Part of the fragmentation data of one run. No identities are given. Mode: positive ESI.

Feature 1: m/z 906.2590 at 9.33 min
147.065 (0.01)
207.032 (0.01)
221.084 (0.04)
266.999 (0.01)
281.051 (0.04)
295.104 (0.01)
341.019 (0.05)
355.070 (0.12)
369.122 (0.01)
415.034 (0.01)
429.089 (0.18)
489.051 (0.01)
503.109 (0.02)
651.150 (0.01)
889.239 (0.01)
906.259 (1.00)

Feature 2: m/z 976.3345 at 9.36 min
88.113 (0.29)
285.225 (0.02)
575.507 (0.02)
577.527 (0.02)
657.474 (0.05)
851.523 (0.01)
870.647 (0.02)
872.543 (0.02)
891.698 (0.01)
893.673 (0.02)
894.712 (0.11)
894.745 (0.05)
894.779 (0.03)
911.478 (0.16)
913.409 (0.07)
914.509 (0.01)
914.521 (0.05)
916.662 (0.02)
923.555 (0.02)
940.699 (0.05)
941.530 (0.01)
941.561 (0.02)
958.542 (0.02)
958.715 (0.01)
959.696 (0.10)
959.817 (0.03)
976.341 (1.00)

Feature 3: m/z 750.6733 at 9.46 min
88.113 (0.12)
151.076 (0.01)
451.377 (0.03)
453.391 (0.01)
463.367 (0.01)
477.396 (0.08)
479.412 (0.05)
493.424 (0.01)
495.446 (0.01)
505.428 (0.03)
521.456 (0.02)
535.469 (0.01)
549.487 (0.29)
563.506 (0.02)
575.505 (0.01)
577.508 (0.01)
591.536 (0.01)
609.521 (0.01)
715.592 (0.01)
715.651 (0.01)
733.654 (0.01)
733.754 (0.01)
748.270 (0.01)
750.667 (1.00)

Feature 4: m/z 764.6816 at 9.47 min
88.113 (0.01)
102.129 (0.03)
183.176 (0.01)
237.221 (0.01)
311.253 (0.01)
465.395 (0.09)
467.412 (0.03)
491.403 (0.02)
493.423 (0.37)
505.412 (0.01)
519.438 (0.10)
521.455 (0.14)
547.470 (0.24)
551.491 (0.01)
575.499 (0.05)
579.534 (0.05)
617.183 (0.01)
618.183 (0.01)
623.502 (0.01)
729.634 (0.01)
746.721 (0.01)
747.651 (0.02)
747.736 (0.01)
764.678 (1.00)

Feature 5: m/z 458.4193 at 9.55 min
88.113 (1.00)
89.115 (0.02)
102.130 (0.04)
151.092 (0.02)
165.088 (0.02)
174.045 (0.01)
211.191 (0.02)
286.174 (0.02)
315.159 (0.01)
315.186 (0.06)
346.946 (0.02)
371.330 (0.02)
375.193 (0.03)
398.275 (0.05)
398.300 (0.15)
398.912 (0.03)
399.323 (0.01)
441.290 (0.01)
441.312 (0.01)
441.322 (0.07)
441.384 (0.04)
458.423 (0.85)

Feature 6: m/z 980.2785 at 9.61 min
147.066 (0.01)
207.033 (0.01)
221.084 (0.04)
266.997 (0.01)
281.051 (0.09)
291.233 (0.01)
295.103 (0.02)
341.017 (0.04)
355.070 (0.09)
369.122 (0.01)
415.034 (0.02)
429.089 (0.13)
503.108 (0.11)
655.492 (0.01)
963.251 (0.02)
963.726 (0.11)
980.276 (1.00)

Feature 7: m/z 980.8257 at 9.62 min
207.033 (0.01)
221.084 (0.03)
281.052 (0.08)
282.054 (0.03)
291.232 (0.07)
295.105 (0.01)
341.018 (0.04)
342.019 (0.02)
347.259 (0.02)
355.069 (0.07)
356.071 (0.03)
415.038 (0.02)
429.090 (0.09)
430.088 (0.06)
503.108 (0.07)
504.109 (0.06)
655.492 (0.12)
895.687 (0.03)
898.695 (0.02)
963.729 (1.00)
964.262 (0.02)

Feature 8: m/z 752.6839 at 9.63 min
88.113 (0.04)
453.394 (0.16)
465.395 (0.02)
467.409 (0.06)
479.407 (0.22)
481.426 (0.07)
493.424 (0.13)
495.441 (0.01)
507.436 (0.10)
509.454 (0.03)
521.460 (0.03)
523.468 (0.01)
535.469 (0.12)
537.483 (0.01)
549.485 (0.05)
563.502 (0.09)
577.517 (0.10)
591.532 (0.01)
735.649 (0.01)
752.677 (1.00)

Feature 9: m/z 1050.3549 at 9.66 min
88.113 (0.27)
102.127 (0.03)
125.001 (0.01)
184.072 (0.44)
185.074 (0.02)
325.213 (0.01)
743.462 (0.02)
767.607 (0.02)
767.641 (0.04)
768.628 (0.02)
795.646 (0.01)
821.669 (0.09)
822.628 (0.02)
822.656 (0.11)
822.699 (0.04)
937.578 (0.02)
965.791 (0.07)
983.785 (0.10)
985.545 (0.03)
997.628 (0.02)
997.683 (0.01)
997.848 (0.03)
999.781 (0.05)
1006.579 (0.03)
1006.628 (0.03)
1015.548 (0.02)
1032.859 (0.01)
1047.546 (0.02)
1050.354 (1.00)

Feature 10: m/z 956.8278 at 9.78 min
88.113 (0.24)
184.075 (0.02)
611.487 (0.05)
647.500 (0.04)
657.519 (0.04)
871.660 (0.07)
871.685 (0.07)
871.751 (0.03)
873.681 (0.03)
874.697 (1.00)
898.673 (0.07)
898.718 (0.04)
921.745 (0.03)
939.760 (0.06)

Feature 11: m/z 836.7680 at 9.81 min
88.114 (0.18)
313.274 (0.01)
523.474 (0.05)
549.489 (0.06)
551.501 (0.12)
563.468 (0.01)
577.521 (0.11)
605.550 (0.02)
819.667 (0.01)
819.709 (0.02)
836.760 (1.00)

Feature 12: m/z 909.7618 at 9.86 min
59.063 (0.05)
589.492 (0.01)
612.518 (0.01)
814.337 (0.01)
824.678 (0.32)
827.688 (0.01)
865.691 (0.01)
892.719 (0.01)
899.713 (0.03)
909.761 (1.00)

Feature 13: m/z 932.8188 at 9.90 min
88.114 (0.18)
337.277 (0.03)
575.500 (0.02)
585.493 (0.03)
599.512 (0.13)
611.500 (0.02)
613.521 (0.03)
623.510 (0.03)
635.507 (0.07)
847.672 (0.07)
849.699 (0.05)
850.696 (1.00)
874.667 (0.02)
874.698 (0.03)
897.760 (0.02)
915.738 (0.09)
915.849 (0.05)

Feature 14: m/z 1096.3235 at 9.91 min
59.065 (0.06)
599.509 (0.01)
623.512 (0.02)
849.711 (0.03)
850.688 (0.03)
850.722 (0.07)
1096.332 (1.00)

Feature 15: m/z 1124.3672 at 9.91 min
88.114 (0.17)
849.686 (0.02)
1106.617 (0.05)
1124.372 (1.00)

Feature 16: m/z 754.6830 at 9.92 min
88.115 (0.02)
225.216 (0.01)
239.234 (0.01)
439.381 (0.02)
453.394 (0.07)
467.408 (0.08)
481.422 (0.26)
495.439 (0.14)
509.456 (0.10)
523.468 (0.02)
537.486 (0.12)
551.502 (0.06)
565.519 (0.06)
579.512 (0.01)
579.544 (0.02)
593.531 (0.01)
593.553 (0.01)
719.685 (0.02)
737.648 (0.01)
754.691 (1.00)

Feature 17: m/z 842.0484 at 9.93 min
102.125 (0.08)
523.462 (0.18)
547.472 (0.45)
569.476 (0.28)
573.485 (0.09)
575.490 (0.28)
575.500 (0.79)
577.513 (0.65)
578.506 (0.19)
601.511 (0.28)
603.550 (0.63)
823.765 (1.00)

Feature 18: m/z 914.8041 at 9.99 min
88.114 (0.12)
339.290 (0.02)
577.519 (0.02)
601.519 (0.05)
603.533 (1.00)
615.497 (0.07)
879.742 (0.02)
897.753 (0.24)

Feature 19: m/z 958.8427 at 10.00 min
88.113 (0.04)
102.129 (0.02)
599.506 (0.05)
611.500 (0.02)
613.515 (0.02)
623.496 (0.01)
625.515 (0.03)
637.518 (0.04)
649.516 (0.04)
873.692 (0.02)
875.710 (0.04)
876.710 (1.00)
900.713 (0.05)
940.859 (0.01)
941.753 (0.04)

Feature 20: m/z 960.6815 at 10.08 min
88.114 (0.04)
369.344 (0.01)
575.457 (0.01)
601.518 (0.02)
603.530 (0.01)
639.517 (0.01)
651.538 (0.01)
673.505 (0.02)
809.753 (0.03)
826.680 (0.01)
875.708 (0.80)
878.709 (0.02)
901.679 (0.06)
902.724 (0.21)
916.699 (0.02)
925.786 (0.08)
942.846 (0.02)
943.742 (0.01)
943.786 (0.05)
943.841 (0.01)
957.591 (0.01)
960.684 (1.00)

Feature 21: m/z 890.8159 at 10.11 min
88.113 (0.40)
575.503 (0.05)
577.518 (0.22)
591.496 (0.01)
603.532 (0.08)
605.549 (0.01)
617.514 (0.01)
873.745 (0.04)
887.968 (0.01)
890.809 (1.00)

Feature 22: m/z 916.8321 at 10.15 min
88.113 (0.53)
601.519 (0.03)
603.534 (0.14)
605.549 (0.06)
612.609 (0.01)
617.516 (0.01)
899.768 (0.03)
913.892 (0.01)
916.828 (1.00)

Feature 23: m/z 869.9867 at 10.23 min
88.109 (0.06)
88.116 (0.22)
133.100 (0.05)
237.239 (0.18)
264.252 (0.06)
524.473 (1.00)
550.489 (0.09)
552.503 (0.37)
554.515 (0.37)
572.577 (0.66)
599.518 (0.10)
782.570 (0.89)
852.820 (0.35)
855.744 (0.93)
866.921 (0.35)

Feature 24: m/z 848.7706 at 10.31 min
121.102 (0.01)
135.117 (0.01)
237.220 (0.02)
239.236 (0.03)
247.241 (0.02)
265.252 (0.06)
311.257 (0.01)
313.273 (0.03)
339.289 (0.03)
547.472 (0.01)
547.736 (0.02)
549.484 (1.00)
550.468 (0.01)
551.019 (0.03)
551.374 (0.04)
551.503 (0.27)
573.670 (0.01)
575.499 (0.84)
577.514 (0.76)
603.530 (0.55)
813.729 (0.02)
831.741 (0.20)
846.059 (0.05)
848.765 (0.57)

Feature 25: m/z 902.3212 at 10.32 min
203.178 (0.03)
204.182 (0.02)
269.228 (0.03)
270.232 (0.02)
287.237 (0.03)
288.242 (0.03)
314.275 (0.03)
339.285 (0.02)
340.292 (0.03)
341.296 (0.03)
577.514 (0.09)
578.519 (0.26)
579.525 (0.39)
580.526 (0.40)
581.502 (0.02)
581.532 (0.11)
596.851 (0.04)
597.861 (0.38)
598.867 (0.04)
600.503 (0.06)
601.510 (0.10)
602.512 (0.11)
603.516 (0.11)
604.520 (0.04)
605.546 (0.04)
612.882 (0.03)
613.893 (0.20)
614.902 (0.03)
626.523 (0.05)
627.522 (0.12)
628.527 (0.15)
629.527 (0.07)
866.730 (0.03)
884.763 (0.12)
885.763 (0.15)
902.315 (1.00)

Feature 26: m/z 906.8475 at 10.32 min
60.084 (0.01)
74.098 (0.01)
102.129 (0.42)
623.495 (0.01)
628.511 (0.01)
889.758 (0.01)
906.843 (1.00)

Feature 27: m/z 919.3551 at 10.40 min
612.886 (0.10)
613.890 (0.76)
614.894 (1.00)
615.901 (0.15)
916.411 (0.02)
919.353 (1.00)

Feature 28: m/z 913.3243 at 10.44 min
264.269 (0.02)
265.270 (0.01)
287.237 (0.01)
589.516 (0.01)
590.523 (0.01)
591.532 (0.07)
592.536 (0.07)
607.855 (0.02)
608.860 (0.24)
609.867 (0.27)
610.872 (0.23)
611.878 (0.15)
612.887 (0.09)
613.518 (0.02)
613.890 (0.04)
614.524 (0.02)
614.622 (0.02)
614.893 (0.01)
615.628 (0.01)
616.531 (0.01)
625.520 (0.01)
626.526 (0.02)
894.862 (0.05)
895.781 (0.01)
895.863 (0.10)
896.779 (0.03)
913.320 (1.00)

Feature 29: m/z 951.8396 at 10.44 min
295.242 (0.03)
313.254 (0.06)
314.257 (0.03)
339.288 (0.07)
340.293 (0.03)
577.517 (0.05)
578.522 (0.08)
603.533 (0.55)
604.536 (1.00)
606.542 (0.02)
625.518 (0.02)
626.524 (0.04)
627.533 (0.04)
628.536 (0.07)
629.547 (0.11)
630.552 (0.21)
632.567 (0.03)
649.517 (0.04)
650.520 (0.09)
651.535 (0.20)
652.537 (0.43)
653.553 (0.02)
654.552 (0.05)
677.544 (0.03)
678.552 (0.05)
916.786 (0.05)
934.793 (0.39)

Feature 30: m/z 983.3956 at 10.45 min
88.114 (0.15)
100.113 (0.13)
601.532 (0.02)
602.524 (0.02)
603.528 (0.02)
603.549 (0.02)
701.554 (0.01)
980.673 (0.01)
983.395 (1.00)

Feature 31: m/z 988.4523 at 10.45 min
88.113 (0.82)
89.117 (0.04)
102.129 (0.04)
905.758 (0.04)
906.758 (1.00)
930.745 (0.04)

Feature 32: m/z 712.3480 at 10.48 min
88.116 (0.05)
102.127 (0.02)
149.129 (0.03)
173.132 (0.01)
247.237 (0.06)
313.283 (0.03)
343.158 (0.27)
344.148 (0.12)
344.164 (0.03)
369.351 (0.65)
370.362 (0.03)
381.371 (0.05)
382.380 (0.16)
429.339 (0.04)
439.375 (0.09)
439.400 (0.02)
467.417 (0.28)
495.421 (0.06)
495.438 (0.32)
593.608 (0.11)
651.145 (0.09)
652.132 (1.00)
695.628 (0.14)
695.656 (0.07)
695.687 (0.07)

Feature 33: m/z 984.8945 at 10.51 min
88.114 (0.05)
102.129 (0.14)
577.515 (0.01)
850.793 (0.02)
883.760 (0.01)
967.813 (0.01)
981.743 (0.01)
984.889 (1.00)

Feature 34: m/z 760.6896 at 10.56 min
88.078 (0.08)
88.113 (0.75)
116.144 (0.04)
184.072 (0.34)
185.077 (0.06)
186.082 (0.05)
281.248 (0.02)
673.568 (0.04)
760.693 (1.00)

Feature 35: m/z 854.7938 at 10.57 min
524.470 (0.01)
525.474 (0.01)
525.492 (0.01)
550.483 (0.01)
551.483 (0.01)
551.504 (0.01)
552.506 (0.05)
553.509 (0.10)
554.510 (0.13)
555.498 (0.01)
555.516 (0.05)
577.495 (0.01)
577.515 (0.01)
578.520 (0.06)
579.526 (0.18)
580.529 (0.27)
581.532 (0.17)
582.554 (0.01)
583.561 (0.01)
606.543 (0.01)
608.570 (0.01)
609.569 (0.01)
837.750 (0.01)
837.779 (0.01)
854.797 (1.00)

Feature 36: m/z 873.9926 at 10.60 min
239.239 (0.05)
265.259 (0.05)
313.269 (0.05)
369.345 (0.18)
551.521 (0.07)
552.487 (0.07)
573.488 (0.11)
574.489 (0.38)
574.514 (0.07)
574.595 (0.27)
575.498 (0.82)
576.502 (1.00)
576.614 (0.05)
577.526 (0.23)
578.516 (0.18)
591.539 (0.04)
599.495 (0.18)
599.514 (0.34)
600.474 (0.05)
600.507 (0.69)
601.538 (0.23)
602.505 (0.11)
602.532 (0.20)
603.526 (0.12)
616.593 (0.05)
616.630 (0.04)
786.600 (0.06)
855.856 (0.04)
856.748 (0.79)
856.827 (0.33)
856.873 (0.13)

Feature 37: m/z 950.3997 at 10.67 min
102.129 (0.01)
577.516 (0.02)
601.520 (0.01)
603.533 (0.01)
605.545 (0.02)
612.882 (0.02)
613.890 (0.21)
614.893 (0.02)
629.540 (0.01)
644.939 (0.03)
645.947 (0.42)
646.950 (0.04)
651.551 (0.03)
677.571 (0.02)
950.407 (1.00)

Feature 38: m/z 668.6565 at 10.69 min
135.117 (0.02)
136.120 (0.01)
147.117 (0.03)
148.120 (0.02)
149.131 (0.01)
161.133 (0.03)
162.136 (0.02)
175.148 (0.02)
176.152 (0.01)
189.163 (0.01)
203.179 (0.01)
215.179 (0.01)
216.184 (0.01)
233.226 (0.01)
234.230 (0.01)
243.211 (0.02)
244.215 (0.02)
258.230 (0.01)
259.240 (0.02)
260.245 (0.01)
287.273 (0.01)
288.277 (0.02)
369.352 (0.48)
370.355 (1.00)
371.359 (0.78)
651.598 (0.01)

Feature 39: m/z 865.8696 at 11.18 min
563.539 (0.10)
564.545 (0.19)
565.554 (0.43)
566.556 (0.95)
577.521 (0.09)
578.521 (0.19)
579.535 (0.02)
580.546 (0.03)
591.572 (0.42)
592.575 (1.00)
593.577 (0.01)
593.598 (0.01)
594.590 (0.05)
605.546 (0.01)
606.561 (0.03)
620.603 (0.03)
648.640 (0.03)
778.632 (0.02)
805.599 (0.04)
848.815 (0.28)

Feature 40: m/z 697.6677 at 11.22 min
135.116 (0.02)
136.115 (0.01)
147.117 (0.03)
149.130 (0.01)
149.135 (0.01)
161.130 (0.02)
175.147 (0.02)
179.180 (0.01)
217.195 (0.02)
219.208 (0.01)
229.202 (0.01)
233.218 (0.01)
243.211 (0.02)
244.215 (0.02)
257.227 (0.02)
287.273 (0.02)
288.280 (0.02)
329.241 (0.01)
369.353 (0.67)
370.354 (1.00)
383.370 (0.01)
397.386 (0.12)
398.388 (0.16)
521.143 (0.06)
582.551 (0.07)
594.149 (0.03)
594.171 (0.05)
638.155 (0.57)
656.161 (0.03)
697.668 (0.60)

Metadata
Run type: pooled QC
Method: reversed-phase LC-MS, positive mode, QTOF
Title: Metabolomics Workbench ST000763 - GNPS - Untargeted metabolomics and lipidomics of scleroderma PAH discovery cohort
